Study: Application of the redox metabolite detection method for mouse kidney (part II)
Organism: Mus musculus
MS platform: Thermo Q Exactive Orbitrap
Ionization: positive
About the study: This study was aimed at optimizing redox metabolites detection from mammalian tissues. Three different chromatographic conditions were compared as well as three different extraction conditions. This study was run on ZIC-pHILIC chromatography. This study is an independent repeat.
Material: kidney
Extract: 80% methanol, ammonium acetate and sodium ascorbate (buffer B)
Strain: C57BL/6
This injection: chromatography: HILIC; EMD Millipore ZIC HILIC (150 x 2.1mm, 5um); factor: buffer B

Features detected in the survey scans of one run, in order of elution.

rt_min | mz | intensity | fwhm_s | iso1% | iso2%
9.43 | 188.176 | 2.1e5 | 32 | - | -
9.43 | 255.095 | 2.1e5 | 12 | - | -
9.43 | 473.119 | 2.1e5 | 15 | - | -
9.43 | 238.092 | 1.9e5 | 16 | - | -
9.43 | 313.114 | 1.7e5 | 10 | - | -
9.43 | 155.043 | 1.6e5 | 10 | - | -
9.43 | 296.066 | 1.6e5 | 15 | - | -
9.43 | 88.039 | 1.4e5 | 10 | - | -
9.43 | 155.107 | 1.3e5 | 22 | - | -
9.43 | 364.186 | 1.2e5 | 7 | - | -
9.43 | 448.364 | 1.2e5 | 22 | - | -
9.43 | 286.139 | 1.0e5 | 15 | - | -
9.46 | 326.108 | 8.7e5 | 16 | 15 | -
9.46 | 365.105 | 3.4e5 | 15 | - | -
9.46 | 246.181 | 1.9e5 | 12 | - | -
9.46 | 195.101 | 1.7e5 | 15 | - | -
9.46 | 163.071 | 1.5e5 | 16 | - | -
9.46 | 346.038 | 1.4e5 | 13 | - | -
9.46 | 348.088 | 1.4e5 | 19 | - | -
9.46 | 364.011 | 1.4e5 | 13 | - | -
9.46 | 399.251 | 1.4e5 | 10 | - | -
9.46 | 587.176 | 1.4e5 | 9 | - | -
9.46 | 272.124 | 1.2e5 | 19 | - | -
9.46 | 144.066 | 1.1e5 | 9 | - | -
9.48 | 356.156 | 2.7e5 | 13 | - | -
9.48 | 290.087 | 2.7e5 | 15 | - | -
9.48 | 308.120 | 1.9e5 | 6 | - | -
9.48 | 147.113 | 1.4e5 | 16 | - | -
9.48 | 313.175 | 1.2e5 | 9 | - | -
9.48 | 306.130 | 1.1e5 | 7 | - | -
9.48 | 270.064 | 9.2e4 | 12 | - | -
9.48 | 464.374 | 8.9e4 | 12 | - | -
9.51 | 308.109 | 8.6e5 | 13 | - | -
9.51 | 76.022 | 4.3e5 | 13 | - | -
9.51 | 76.020 | 1.9e5 | 15 | - | -
9.51 | 267.108 | 1.6e5 | 10 | - | -
9.51 | 231.134 | 1.5e5 | 13 | - | -
9.51 | 285.155 | 1.4e5 | 12 | - | -
9.51 | 375.223 | 9.5e4 | 7 | - | -
9.51 | 295.095 | 8.7e4 | 7 | - | -
